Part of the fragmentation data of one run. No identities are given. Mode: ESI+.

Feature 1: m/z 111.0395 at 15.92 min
# mz, abundance
106.015, 59
100.011, 10
99.013, 59
97.010, 782
96.010, 61
90.009, 16
89.002, 26
88.005, 999
87.005, 336
83.061, 17
82.053, 11
78.999, 36
77.999, 30
72.938, 13
69.082, 16
68.050, 10
57.936, 21
56.965, 14

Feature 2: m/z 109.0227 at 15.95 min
# mz, abundance
109.023, 14
98.014, 32
96.010, 66
95.012, 135
88.953, 16
87.005, 438
86.007, 999
84.003, 16
81.070, 26
77.999, 46
77.002, 69
74.998, 25
71.941, 12
70.942, 17
67.055, 52

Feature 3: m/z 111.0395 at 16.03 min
# mz, abundance
106.015, 48
99.013, 35
97.010, 817
96.010, 51
90.948, 17
89.002, 20
88.005, 999
87.005, 373
83.061, 23
78.999, 44
77.999, 26
72.938, 11
68.050, 11
57.936, 11

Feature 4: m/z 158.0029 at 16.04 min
# mz, abundance
153.956, 60
148.018, 61
146.961, 109
135.945, 51
130.008, 21
128.951, 101
125.961, 36
125.003, 999
120.023, 17
112.112, 53
107.951, 20
106.992, 284
97.008, 383
90.948, 30
88.969, 27
78.998, 127
72.938, 46
55.935, 176

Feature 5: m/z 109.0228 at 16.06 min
# mz, abundance
98.014, 19
96.010, 61
95.012, 140
88.953, 17
87.005, 464
86.007, 999
81.070, 25
77.999, 31
77.002, 80
74.998, 29
70.942, 21
67.055, 49

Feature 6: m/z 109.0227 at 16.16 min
# mz, abundance
98.014, 11
96.010, 59
95.012, 138
88.953, 12
87.005, 391
86.007, 999
81.071, 19
77.999, 21
77.002, 83
74.998, 12
70.943, 15
67.055, 40

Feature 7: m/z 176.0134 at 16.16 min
# mz, abundance
176.013, 201
166.029, 69
158.962, 32
158.003, 190
153.956, 91
148.018, 63
146.961, 191
135.945, 67
130.065, 37
128.951, 136
125.003, 999
106.992, 307
102.055, 32
97.008, 296
88.969, 46
78.998, 80
72.938, 35
55.935, 131

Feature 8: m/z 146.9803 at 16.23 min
# mz, abundance
146.980, 64
123.964, 999
119.086, 23
116.925, 20
116.071, 19
105.954, 40
105.070, 21
99.045, 18
91.055, 32
72.082, 119
64.928, 237

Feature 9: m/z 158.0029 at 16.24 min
# mz, abundance
158.004, 21
153.956, 66
148.018, 32
146.961, 117
135.945, 57
128.951, 115
125.961, 31
125.003, 999
112.112, 22
111.968, 23
107.951, 21
106.992, 294
97.008, 380
90.948, 29
88.969, 27
78.998, 131
72.938, 44
55.935, 175

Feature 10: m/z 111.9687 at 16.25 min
# mz, abundance
111.969, 16
107.013, 71
106.963, 21
101.011, 10
100.957, 13
100.014, 13
98.008, 873
97.010, 103
89.002, 999
88.953, 65
88.005, 136
84.081, 28
79.997, 30
77.013, 24
70.958, 27
70.942, 158
70.066, 11

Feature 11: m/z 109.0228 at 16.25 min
# mz, abundance
96.010, 54
95.012, 130
88.953, 13
87.005, 503
86.007, 999
81.071, 22
77.999, 31
77.002, 73
74.998, 20
72.938, 10
70.942, 15
67.997, 10
67.055, 43

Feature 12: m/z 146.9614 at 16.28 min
# mz, abundance
123.965, 999
116.071, 25
105.954, 51
105.070, 29
101.079, 18
91.055, 28
82.938, 17
72.081, 106
64.928, 261
58.066, 36
55.055, 18

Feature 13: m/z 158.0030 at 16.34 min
# mz, abundance
153.956, 78
148.018, 25
146.961, 116
135.945, 64
129.979, 26
128.951, 106
125.961, 40
125.003, 999
112.112, 27
111.969, 34
106.992, 275
97.008, 397
90.948, 34
88.969, 26
78.998, 129
72.938, 56
70.943, 21
55.935, 185

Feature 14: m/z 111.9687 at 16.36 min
# mz, abundance
111.969, 29
107.013, 48
106.963, 17
99.010, 13
98.008, 893
97.010, 107
94.065, 12
89.002, 999
88.953, 97
88.005, 155
84.081, 29
79.997, 31
77.013, 24
70.942, 238
70.066, 13
67.055, 11
56.966, 10

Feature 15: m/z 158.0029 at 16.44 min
# mz, abundance
153.956, 71
148.018, 22
146.961, 112
135.945, 56
129.979, 30
128.951, 100
125.961, 30
125.003, 999
111.969, 51
107.951, 22
106.992, 265
97.008, 404
90.948, 32
88.969, 28
78.998, 122
72.938, 46
70.943, 29
55.935, 182

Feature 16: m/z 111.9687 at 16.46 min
# mz, abundance
111.969, 26
107.013, 73
106.963, 20
98.008, 797
97.010, 106
89.003, 999
88.953, 97
88.005, 116
86.019, 11
84.081, 32
79.997, 30
77.013, 23
70.992, 12
70.943, 220
70.066, 12
68.050, 11
67.055, 11
59.931, 15

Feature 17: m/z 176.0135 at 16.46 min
# mz, abundance
176.013, 180
158.961, 36
158.003, 166
153.956, 96
148.018, 51
146.961, 203
135.945, 84
130.065, 32
128.951, 169
125.961, 40
125.003, 999
106.992, 282
97.008, 281
90.948, 35
88.969, 45
78.998, 73
72.938, 41
55.935, 158

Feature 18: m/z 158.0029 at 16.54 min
# mz, abundance
153.956, 69
148.018, 21
146.961, 111
135.945, 54
129.979, 30
128.951, 100
125.961, 35
125.003, 999
111.969, 51
107.951, 20
106.992, 277
97.008, 378
90.948, 32
88.969, 34
78.998, 126
72.938, 48
70.943, 33
55.935, 162

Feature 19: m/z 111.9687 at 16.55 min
# mz, abundance
111.969, 22
107.013, 78
106.964, 19
101.012, 10
98.008, 932
97.010, 123
89.003, 999
88.953, 122
88.005, 142
84.081, 22
84.045, 11
79.997, 29
77.013, 26
70.992, 13
70.943, 250
70.066, 15
68.050, 12
56.050, 10

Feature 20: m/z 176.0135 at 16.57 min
# mz, abundance
176.013, 195
166.029, 34
158.003, 216
153.956, 107
148.019, 38
146.961, 220
135.945, 85
130.065, 33
128.951, 193
125.961, 51
125.003, 999
106.992, 286
97.008, 332
90.948, 46
88.969, 50
78.998, 81
72.938, 52
55.935, 142

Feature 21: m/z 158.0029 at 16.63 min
# mz, abundance
153.956, 57
146.961, 106
135.945, 57
129.979, 34
128.951, 99
125.961, 36
125.003, 999
112.112, 17
111.969, 54
107.951, 20
106.992, 270
97.008, 380
90.948, 35
88.969, 25
78.998, 131
72.938, 54
70.942, 34
55.935, 173

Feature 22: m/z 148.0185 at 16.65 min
# mz, abundance
148.019, 962
138.035, 449
130.086, 315
120.044, 501
120.024, 317
97.008, 999
96.949, 357
67.965, 616

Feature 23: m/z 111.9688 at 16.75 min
# mz, abundance
111.969, 22
107.013, 57
106.963, 28
98.008, 849
97.010, 144
94.066, 12
89.002, 999
88.953, 106
88.005, 139
86.018, 16
84.081, 35
84.045, 17
79.997, 27
77.013, 31
70.943, 268
68.050, 32
59.931, 14
56.050, 23

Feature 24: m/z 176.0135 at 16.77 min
# mz, abundance
176.013, 205
158.962, 38
158.003, 202
153.956, 97
148.018, 34
146.961, 215
135.945, 83
130.065, 42
128.951, 171
125.961, 45
125.003, 999
106.992, 284
97.008, 293
90.948, 40
88.969, 51
78.998, 70
72.938, 39
55.935, 163

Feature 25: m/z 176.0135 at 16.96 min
# mz, abundance
176.013, 183
158.961, 26
158.003, 198
153.956, 108
148.018, 31
146.961, 217
135.945, 96
130.065, 44
128.951, 164
125.961, 58
125.003, 999
106.992, 305
97.008, 263
90.948, 38
88.969, 58
78.998, 80
72.938, 42
55.935, 156

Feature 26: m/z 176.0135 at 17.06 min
# mz, abundance
176.013, 192
158.961, 33
158.003, 209
153.956, 104
148.018, 37
146.961, 210
135.945, 90
130.065, 39
128.951, 169
125.961, 48
125.003, 999
106.992, 296
97.008, 309
90.948, 32
88.969, 46
78.998, 78
72.938, 33
55.935, 173

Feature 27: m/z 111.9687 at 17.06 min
# mz, abundance
111.969, 41
107.013, 56
106.963, 30
98.008, 811
97.010, 114
89.003, 999
88.953, 121
88.005, 126
86.019, 21
84.081, 51
84.045, 22
79.997, 22
77.013, 33
70.959, 42
70.943, 284
70.066, 20
68.050, 31
56.050, 37

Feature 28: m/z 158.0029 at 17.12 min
# mz, abundance
158.003, 20
153.956, 58
146.961, 100
135.945, 45
129.979, 33
128.951, 87
125.961, 31
125.003, 999
111.969, 48
107.951, 18
106.992, 260
97.008, 388
90.948, 26
88.969, 23
78.998, 125
72.938, 40
70.942, 41
55.935, 158

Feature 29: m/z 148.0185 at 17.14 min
# mz, abundance
148.018, 999
138.034, 514
130.030, 337
130.009, 330
120.056, 317
115.929, 293
102.056, 325
97.008, 706
92.050, 650
67.945, 320

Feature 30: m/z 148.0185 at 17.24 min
# mz, abundance
148.019, 708
138.034, 908
130.029, 496
120.044, 459
97.008, 999
92.050, 441

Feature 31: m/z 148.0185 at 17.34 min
# mz, abundance
148.019, 999
130.029, 718
130.009, 440
120.081, 320
118.009, 315
99.039, 337
97.008, 811
73.085, 336
69.092, 448
66.941, 337

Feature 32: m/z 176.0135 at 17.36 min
# mz, abundance
176.013, 211
158.961, 23
158.003, 195
153.956, 72
148.019, 29
146.961, 190
135.945, 65
130.065, 38
128.951, 166
125.961, 43
125.003, 999
106.992, 296
97.008, 296
90.948, 23
88.969, 40
78.998, 78
72.938, 30
55.935, 125

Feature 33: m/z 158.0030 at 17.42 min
# mz, abundance
153.956, 41
146.961, 77
135.945, 36
129.979, 30
128.951, 76
125.961, 25
125.003, 999
112.076, 17
111.969, 57
106.992, 298
97.008, 391
90.948, 22
88.969, 19
88.953, 18
78.998, 126
72.938, 40
70.943, 37
55.935, 136

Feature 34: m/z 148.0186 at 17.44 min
# mz, abundance
148.019, 998
138.034, 428
130.029, 554
120.024, 358
97.008, 999
96.949, 336
92.050, 583
63.943, 304

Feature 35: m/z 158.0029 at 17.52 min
# mz, abundance
158.003, 17
153.956, 53
146.961, 83
135.945, 41
129.979, 27
128.951, 75
125.961, 24
125.003, 999
111.969, 46
106.992, 268
97.008, 383
90.948, 24
88.969, 20
88.953, 20
78.998, 117
72.938, 33
70.942, 27
55.935, 122

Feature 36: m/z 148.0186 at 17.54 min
# mz, abundance
140.863, 357
138.034, 635
130.029, 405
130.008, 486
120.045, 741
120.024, 541
97.008, 999
92.050, 589
84.081, 493
65.074, 408
56.023, 359

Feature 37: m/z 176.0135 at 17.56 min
# mz, abundance
176.013, 193
158.962, 27
158.003, 183
153.956, 96
148.018, 35
146.961, 194
135.945, 91
130.065, 49
128.951, 152
125.961, 39
125.003, 999
106.992, 278
97.008, 312
90.948, 33
88.969, 40
78.998, 86
72.938, 33
55.935, 140

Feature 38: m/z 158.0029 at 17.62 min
# mz, abundance
158.003, 15
153.956, 44
148.018, 14
146.961, 80
135.945, 34
129.979, 31
128.951, 73
125.961, 26
125.003, 999
111.969, 39
106.992, 274
97.008, 399
90.948, 26
88.969, 16
78.998, 115
72.938, 31
70.943, 28
55.935, 117

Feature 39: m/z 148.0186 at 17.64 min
# mz, abundance
148.019, 999
141.040, 299
138.034, 913
130.029, 556
120.081, 454
120.044, 701
102.055, 388
97.008, 880
93.871, 346
92.050, 599
69.094, 638

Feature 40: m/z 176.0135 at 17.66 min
# mz, abundance
176.013, 205
158.961, 27
158.003, 196
153.956, 100
148.018, 33
146.961, 188
135.945, 83
130.065, 41
128.951, 166
125.961, 54
125.003, 999
107.951, 24
106.992, 292
97.008, 310
88.969, 39
78.998, 72
72.938, 36
55.935, 137

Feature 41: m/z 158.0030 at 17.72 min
# mz, abundance
153.956, 45
146.961, 80
135.945, 37
129.979, 29
128.951, 64
125.961, 27
125.003, 999
112.076, 19
111.969, 40
106.992, 268
97.008, 400
90.948, 25
88.969, 19
88.953, 14
78.998, 135
72.938, 34
70.943, 26
55.935, 128

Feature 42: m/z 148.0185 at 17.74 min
# mz, abundance
148.019, 999
138.034, 903
130.086, 398
130.030, 563
130.008, 435
120.023, 538
105.070, 403
97.008, 736
92.050, 502
78.998, 372

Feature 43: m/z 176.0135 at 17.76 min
# mz, abundance
176.013, 190
158.962, 26
158.003, 184
153.956, 78
148.018, 28
146.961, 178
135.945, 72
130.065, 44
128.951, 141
125.961, 38
125.003, 999
106.992, 278
97.008, 262
90.948, 27
88.969, 40
78.998, 67
72.938, 28
55.935, 131

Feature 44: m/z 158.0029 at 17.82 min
# mz, abundance
158.003, 14
153.956, 44
146.961, 77
135.945, 32
129.979, 28
128.951, 69
125.961, 26
125.003, 999
111.969, 38
106.992, 264
97.008, 414
90.948, 23
88.969, 15
78.998, 113
72.938, 37
70.943, 26
55.935, 111
54.948, 13

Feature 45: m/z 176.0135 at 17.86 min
# mz, abundance
176.013, 177
158.961, 30
158.003, 180
153.956, 97
146.961, 175
135.945, 71
130.065, 39
128.951, 140
125.961, 40
125.003, 999
107.951, 30
106.992, 275
97.008, 261
90.948, 37
88.969, 39
78.998, 73
72.938, 35
55.935, 129

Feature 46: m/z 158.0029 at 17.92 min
# mz, abundance
158.003, 19
153.956, 42
148.018, 14
146.961, 69
135.945, 39
129.979, 23
128.951, 68
125.961, 25
125.003, 999
111.969, 34
106.992, 262
97.008, 411
90.948, 24
88.969, 17
78.998, 123
72.938, 37
70.943, 25
55.935, 116

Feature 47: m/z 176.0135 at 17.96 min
# mz, abundance
176.013, 190
158.961, 36
158.003, 196
153.956, 92
148.018, 33
146.961, 191
135.945, 79
130.065, 44
128.951, 151
125.961, 36
125.003, 999
106.992, 290
97.008, 277
90.948, 37
88.969, 53
78.998, 80
72.938, 38
55.935, 122

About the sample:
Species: Homo sapiens
Study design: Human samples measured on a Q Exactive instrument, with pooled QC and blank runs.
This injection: method: Q Exactive
Dataset: data grenoble-08-06-2020-blabla
